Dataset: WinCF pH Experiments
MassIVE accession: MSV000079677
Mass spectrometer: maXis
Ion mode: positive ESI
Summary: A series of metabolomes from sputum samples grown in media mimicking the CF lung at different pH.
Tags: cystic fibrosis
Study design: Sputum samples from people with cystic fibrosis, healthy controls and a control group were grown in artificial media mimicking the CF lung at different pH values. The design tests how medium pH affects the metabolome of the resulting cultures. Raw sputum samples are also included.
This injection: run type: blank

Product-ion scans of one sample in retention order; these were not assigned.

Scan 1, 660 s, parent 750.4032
idx	m/z	abundance
1	79.058	67
2	85.106	53
3	95.084	53
4	112.084	54
5	123.112	56
6	124.999	62
7	165.093	60
8	184.073	676
9	184.104	80
10	185.087	128
11	218.111	53
12	286.313	81
13	292.240	55
14	311.315	67
15	353.200	58
16	381.363	64
17	466.530	67
18	494.561	95
19	510.552	53
20	523.594	123
21	577.511	109
22	605.541	304
23	606.545	350
24	606.617	58
25	607.557	198
26	632.045	69
27	709.375	999
28	710.381	690
29	710.509	58
30	711.378	527
31	712.383	175
32	713.561	58
33	746.858	123
34	747.857	78
35	748.563	67
36	748.611	61

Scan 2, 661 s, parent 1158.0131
idx	m/z	abundance
1	184.076	61
2	262.257	45
3	275.130	58
4	275.153	49
5	276.156	47
6	295.119	63
7	296.127	50
8	303.153	44
9	368.286	42
10	381.343	49
11	452.520	60
12	489.383	45
13	489.916	48
14	494.497	51
15	494.562	999
16	495.565	457
17	496.574	112
18	497.579	45
19	522.679	44
20	574.474	58
21	588.422	55
22	619.524	56
23	663.440	43
24	708.658	47
25	754.564	54
26	760.588	94
27	761.620	66
28	784.592	54
29	786.591	52
30	806.589	45
31	808.572	85
32	809.691	42
33	810.585	62
34	834.638	47
35	880.729	53
36	1154.814	44

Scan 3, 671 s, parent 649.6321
idx	m/z	abundance
1	91.053	141
2	99.090	108
3	101.068	115
4	130.095	131
5	166.104	91
6	179.097	113
7	256.117	115
8	262.275	113
9	264.270	731
10	265.273	100
11	280.279	115
12	282.277	148
13	282.323	122
14	291.115	99
15	311.122	95
16	326.302	139
17	329.333	119
18	347.177	258
19	348.188	102
20	381.182	99
21	384.434	110
22	404.256	102
23	441.295	152
24	447.404	97
25	496.567	137
26	557.467	99
27	560.438	104
28	582.586	99
29	605.443	110
30	612.630	113
31	630.616	95
32	632.358	111
33	646.321	119
34	647.456	999
35	647.518	163
36	649.622	99

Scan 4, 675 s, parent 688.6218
idx	m/z	abundance
1	111.119	125
2	121.102	149
3	130.061	139
4	132.102	139
5	135.114	127
6	136.082	144
7	167.087	190
8	181.122	147
9	207.125	134
10	237.220	144
11	263.202	144
12	286.093	127
13	286.147	142
14	294.209	137
15	315.213	147
16	322.272	122
17	345.282	161
18	346.924	130
19	385.143	125
20	390.271	149
21	401.316	134
22	405.404	137
23	445.371	125
24	455.513	139
25	480.578	127
26	510.555	125
27	586.628	132
28	641.616	132
29	647.453	134
30	683.858	125
31	685.447	203
32	685.674	132
33	685.737	134
34	686.012	139
35	686.642	161
36	688.623	999

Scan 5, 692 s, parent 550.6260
idx	m/z	abundance
1	85.095	67
2	96.082	74
3	101.068	62
4	111.083	61
5	123.118	63
6	147.119	69
7	167.068	61
8	177.181	68
9	183.179	75
10	189.167	65
11	201.025	68
12	226.246	112
13	237.127	63
14	252.720	62
15	254.287	142
16	268.296	97
17	269.309	60
18	282.315	139
19	298.319	67
20	299.358	66
21	305.314	66
22	333.370	60
23	402.255	65
24	459.337	67
25	464.515	183
26	482.522	115
27	485.443	77
28	490.471	69
29	506.380	61
30	532.547	79
31	533.537	101
32	534.567	85
33	535.564	123
34	547.406	101
35	548.512	103
36	550.627	999

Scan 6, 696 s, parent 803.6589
idx	m/z	abundance
1	86.095	97
2	98.980	54
3	120.139	62
4	120.964	52
5	124.993	50
6	149.034	44
7	154.186	47
8	155.007	54
9	184.071	999
10	184.116	61
11	185.078	60
12	186.074	44
13	207.997	50
14	225.187	46
15	227.199	44
16	264.255	49
17	264.285	89
18	266.273	49
19	304.143	50
20	305.282	47
21	421.373	46
22	468.494	54
23	492.413	44
24	494.563	198
25	522.591	192
26	523.603	92
27	536.576	44
28	539.439	52
29	588.576	50
30	625.512	72
31	659.587	46
32	662.604	70
33	689.521	45
34	749.516	82
35	801.572	55
36	803.648	115

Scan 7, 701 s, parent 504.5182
idx	m/z	abundance
1	124.089	360
2	124.113	411
3	149.151	238
4	151.114	269
5	165.108	264
6	177.128	309
7	185.127	264
8	205.115	238
9	240.268	548
10	247.211	299
11	248.253	325
12	256.255	299
13	256.299	502
14	265.137	259
15	268.299	335
16	270.322	380
17	290.212	254
18	291.222	385
19	301.136	274
20	312.012	269
21	314.316	249
22	331.037	249
23	335.176	228
24	348.179	360
25	363.363	279
26	415.309	274
27	441.414	279
28	443.233	233
29	446.389	249
30	471.474	269
31	500.720	249
32	501.421	553
33	501.512	279
34	502.358	309
35	502.463	355
36	504.513	999

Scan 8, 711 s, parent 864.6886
idx	m/z	abundance
1	81.073	189
2	111.121	131
3	123.119	133
4	157.119	151
5	164.023	133
6	184.070	207
7	248.160	123
8	264.268	173
9	283.313	131
10	284.026	135
11	287.160	127
12	314.282	131
13	363.414	123
14	455.511	149
15	464.959	129
16	466.531	207
17	481.586	139
18	482.529	215
19	483.527	171
20	494.570	246
21	495.570	143
22	510.553	181
23	522.596	262
24	532.435	133
25	548.354	131
26	551.498	207
27	556.474	135
28	577.520	167
29	579.531	224
30	603.543	328
31	604.540	131
32	605.545	151
33	702.327	149
34	862.677	481
35	862.779	157
36	864.689	999

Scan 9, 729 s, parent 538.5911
idx	m/z	abundance
1	101.066	131
2	119.876	124
3	123.117	175
4	127.083	131
5	133.098	124
6	211.884	124
7	240.264	122
8	254.285	301
9	255.135	152
10	260.873	124
11	262.252	159
12	264.268	421
13	265.276	246
14	267.217	193
15	268.299	191
16	269.304	145
17	282.280	228
18	282.314	659
19	286.311	334
20	287.322	157
21	310.313	131
22	311.299	159
23	337.273	147
24	385.362	134
25	487.440	134
26	492.320	122
27	492.543	173
28	494.526	267
29	495.531	154
30	504.549	143
31	520.609	152
32	535.388	196
33	535.561	235
34	536.479	143
35	536.613	610
36	538.597	999

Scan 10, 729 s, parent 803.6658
idx	m/z	abundance
1	98.103	73
2	146.983	180
3	184.073	999
4	185.077	108
5	186.074	90
6	193.159	95
7	201.954	74
8	207.025	84
9	231.194	87
10	258.279	84
11	267.269	91
12	275.204	77
13	294.008	77
14	299.033	77
15	309.176	86
16	312.112	73
17	349.279	87
18	365.391	87
19	482.532	102
20	494.563	182
21	495.575	73
22	508.579	79
23	517.532	90
24	522.596	212
25	523.591	94
26	523.607	173
27	598.586	104
28	604.461	77
29	605.600	74
30	622.626	109
31	623.602	108
32	625.504	81
33	633.069	76
34	640.621	149
35	661.609	84
36	689.633	77

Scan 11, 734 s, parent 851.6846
idx	m/z	abundance
1	101.075	158
2	115.087	185
3	146.983	191
4	164.021	231
5	184.073	270
6	197.122	170
7	221.094	164
8	226.213	152
9	237.224	158
10	239.237	270
11	279.157	158
12	317.208	152
13	331.241	146
14	333.256	267
15	372.367	246
16	415.352	146
17	455.506	218
18	483.538	255
19	484.322	167
20	494.562	203
21	496.575	246
22	505.141	149
23	513.148	152
24	522.599	401
25	523.602	215
26	547.489	161
27	549.495	228
28	551.497	152
29	565.562	158
30	579.525	158
31	603.547	209
32	615.513	188
33	642.528	197
34	782.575	264
35	848.596	146
36	851.683	999

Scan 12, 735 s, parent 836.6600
idx	m/z	abundance
1	111.114	40
2	133.089	27
3	153.074	37
4	184.074	291
5	185.077	51
6	186.083	28
7	201.093	32
8	264.268	33
9	272.182	35
10	291.226	29
11	317.245	31
12	330.185	28
13	333.298	30
14	388.415	28
15	393.265	37
16	399.233	29
17	494.562	80
18	495.548	39
19	495.586	28
20	557.350	32
21	559.525	28
22	561.454	28
23	579.513	29
24	591.535	28
25	630.625	32
26	654.621	46
27	656.590	39
28	656.625	28
29	708.085	36
30	762.374	33
31	778.601	28
32	787.066	31
33	825.885	31
34	834.396	28
35	834.744	30
36	836.658	999
